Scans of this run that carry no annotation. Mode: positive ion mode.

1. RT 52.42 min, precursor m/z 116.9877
mz = [100.114,100.077,115.059,101.059,99.043,100.995,99.079,98.113,98.007,102.045,98.985];
intensity = [100,28,8,4,2,2,1,1,1,1,1];

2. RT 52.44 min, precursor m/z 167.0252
mz = [111.023,153.010,134.999,116.988,120.083,107.087,139.054,105.035,138.993,120.983,123.119,112.026,105.072,133.103,109.103,137.032,164.131,165.010,109.067,119.021,111.082,135.046];
intensity = [100,14,12,9,8,5,5,4,4,3,3,3,2,2,2,2,2,2,1,1,1,1];

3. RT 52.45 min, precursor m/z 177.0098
mz = [149.025,129.057,167.027,163.048,159.082,115.077,161.087,131.087,111.046,143.073,144.067,162.961,131.003,121.104,117.073,158.966,121.030,141.093,127.052,112.993,159.116,101.061];
intensity = [100,43,43,41,26,19,19,18,18,17,14,12,12,11,9,9,8,8,7,7,6,6];

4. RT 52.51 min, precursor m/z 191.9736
mz = [119.051,143.073,179.026,115.077,111.046,161.084,175.099,114.093,160.964,183.020,158.966,163.990,161.033,178.974,135.120,157.087,177.960,111.083,164.987,176.977,151.030,181.992];
intensity = [100,99,98,78,70,64,54,50,49,44,43,40,34,33,31,26,26,25,24,24,23,22];

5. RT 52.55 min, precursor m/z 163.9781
mz = [137.032,122.099,119.021,129.056,101.010,105.035,120.103,115.054,135.959,153.970,147.047,136.955,147.079,133.032,150.971,115.077,117.071,151.046,147.068,145.067,121.066,149.032];
intensity = [100,73,71,56,47,46,41,40,38,37,32,32,30,29,29,28,27,27,27,26,25,24];

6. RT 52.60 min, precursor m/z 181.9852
mz = [167.976,123.947,105.936,105.036,136.078,149.969,123.046,153.009,165.010,136.955,134.998,116.988,135.957,153.968,154.965,150.972,168.980,149.026,165.058,117.945,119.952,166.989];
intensity = [100,29,26,23,19,18,14,14,13,13,11,9,9,9,8,7,7,6,5,5,5,5];

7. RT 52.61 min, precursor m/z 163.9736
mz = [137.032,122.098,119.021,105.036,147.046,135.959,129.058,117.072,145.068,120.104,147.080,153.969,121.067,150.971,101.009,115.077,133.032,149.030,115.043,115.054,132.082,111.045];
intensity = [100,91,73,68,60,60,59,50,49,49,49,45,45,44,44,44,38,38,34,34,34,34];

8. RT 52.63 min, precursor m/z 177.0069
mz = [149.025,167.027,163.048,159.081,129.057,115.077,111.046,161.084,143.072,131.088,117.074,144.068,141.093,131.004,162.962,112.995,121.104,158.966,150.027,116.073,159.115,127.052];
intensity = [100,50,42,28,28,23,21,21,19,17,12,11,10,10,9,8,8,7,7,7,7,6];

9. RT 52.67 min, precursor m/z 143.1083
mz = [125.098,143.109,107.087,111.055,116.072,125.064,127.077,125.038,109.032,124.061,111.081,127.042,126.099,111.022,124.085,109.067,105.072,110.048,126.059,109.103,116.110,129.057];
intensity = [100,48,38,25,19,18,15,14,12,10,10,7,7,7,5,5,5,4,4,4,4,4];

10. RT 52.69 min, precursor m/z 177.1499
mz = [149.025,129.057,163.049,167.027,115.077,161.085,111.046,159.082,143.072,131.088,121.103,162.962,117.074,144.068,141.094,150.029,101.062,131.003,121.030,164.048,107.088,116.073];
intensity = [100,54,39,35,29,27,25,23,21,19,11,11,10,9,9,7,7,7,7,6,6,6];

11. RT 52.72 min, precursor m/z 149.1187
mz = [131.051,132.104,105.035,116.073,115.041,121.103,103.055,105.072,107.076,132.054,113.061,114.096,117.072,131.087,121.066,115.077,135.002,130.051,130.089,133.066,121.030,116.987];
intensity = [100,64,42,28,26,21,20,16,14,14,12,12,11,11,10,10,10,8,8,8,8,8];

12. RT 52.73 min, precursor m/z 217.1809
mz = [111.119,129.130,173.084,183.105,129.071,155.073,169.088,151.078,111.046,170.983,125.098,125.062,123.082,184.983,202.990,112.123,147.080,175.122,165.094,139.114,201.113,155.107];
intensity = [100,19,16,16,14,13,11,11,11,10,7,7,6,6,6,6,5,5,5,4,4,4];

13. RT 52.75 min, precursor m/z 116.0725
mz = [116.073,114.096,97.068,99.044];
intensity = [100,1,1,1];

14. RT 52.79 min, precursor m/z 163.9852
mz = [137.032,119.021,122.099,129.057,105.036,120.104,101.009,145.067,135.959,147.046,136.955,147.077,121.067,117.072,115.054,149.031,133.032,153.969,150.970,115.078,111.045,107.074];
intensity = [100,82,69,48,48,43,42,36,35,35,33,33,30,29,28,26,26,25,25,24,22,19];

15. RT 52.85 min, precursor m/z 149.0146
mz = [131.052,132.104,105.036,116.073,134.999,115.041,131.088,103.056,130.054,121.103,116.988,130.087,105.071,115.077,113.062,117.059,117.076,107.076,132.065,114.093,102.060,123.083];
intensity = [100,86,45,44,36,29,27,25,25,24,21,21,18,17,17,16,15,12,12,11,11,11];

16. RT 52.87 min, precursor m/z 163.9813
mz = [137.031,122.098,119.021,129.057,135.958,105.036,120.104,147.046,101.010,136.956,147.079,153.969,145.068,150.971,121.067,115.076,149.033,117.072,115.043,111.046,115.055,117.947];
intensity = [100,84,71,52,42,38,34,32,31,31,30,30,29,27,26,25,25,24,24,23,22,22];

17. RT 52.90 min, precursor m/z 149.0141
mz = [131.051,132.104,116.073,105.035,134.999,116.988,103.055,121.104,130.089,131.092,132.082,130.052,113.062,132.059,115.041,107.074,117.064,133.067,120.981,114.093,138.993,105.072];
intensity = [100,65,56,51,31,21,21,21,20,20,19,19,16,16,15,14,13,13,13,12,12,11];

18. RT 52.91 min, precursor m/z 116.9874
mz = [100.115,100.077,101.062,99.046,115.056,100.052,101.997,98.099,105.102,98.061];
intensity = [100,39,8,8,6,4,3,2,2,1];

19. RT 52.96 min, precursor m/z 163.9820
mz = [137.032,122.099,119.021,129.056,105.035,101.010,120.103,147.047,147.081,153.970,135.958,115.053,145.067,99.936,121.068,115.076,150.971,117.071,136.955,149.032,111.046,151.044];
intensity = [100,92,80,66,55,47,43,43,41,38,38,37,36,33,33,33,30,27,26,26,25,23];

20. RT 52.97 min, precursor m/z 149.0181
mz = [131.051,132.103,105.036,116.073,103.056,131.087,121.104,134.999,105.072,115.041,113.062,132.055,116.987,132.082,130.054,117.060,130.088,117.071,107.076,115.077,120.983,133.066];
intensity = [100,93,61,44,27,24,22,22,21,21,19,16,16,15,15,14,14,14,13,11,11,10];

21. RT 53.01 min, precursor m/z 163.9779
mz = [137.032,122.099,119.021,129.058,105.035,120.104,135.958,153.968,117.071,147.049,101.011,121.067,145.068,147.069,115.043,150.972,115.077,149.032,133.032,136.956,119.088,111.046];
intensity = [100,96,76,61,59,51,49,46,42,41,40,38,38,38,37,34,33,30,29,29,28,28];

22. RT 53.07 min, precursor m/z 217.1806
mz = [111.119,129.130,183.104,173.083,129.071,170.982,151.078,155.073,169.088,125.097,184.984,175.121,125.062,111.047,123.083,112.123,147.081,202.993,137.098,165.095,203.130,155.110];
intensity = [100,22,20,18,16,13,12,11,10,10,7,7,7,7,6,5,5,5,5,5,5,4];

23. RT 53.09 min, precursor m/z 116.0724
mz = [116.073,99.044,100.994,114.094,98.984];
intensity = [100,1,1,1,1];

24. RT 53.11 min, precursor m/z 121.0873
mz = [107.076,105.073,106.067,103.058,102.093,105.035,104.051,119.087,103.098,112.993,113.038,102.056,102.986,110.977,104.031,97.020,117.960];
intensity = [100,48,31,30,18,11,9,8,8,4,3,3,2,2,2,2,2];

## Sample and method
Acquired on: Bruker qTOF
Preparation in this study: 1 micromolar amino acid standard mix analysed on a Bruker HD qTOF.
Run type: standard
Material: amino acid standard mix, 1 micromolar
Dataset: amino acid standard
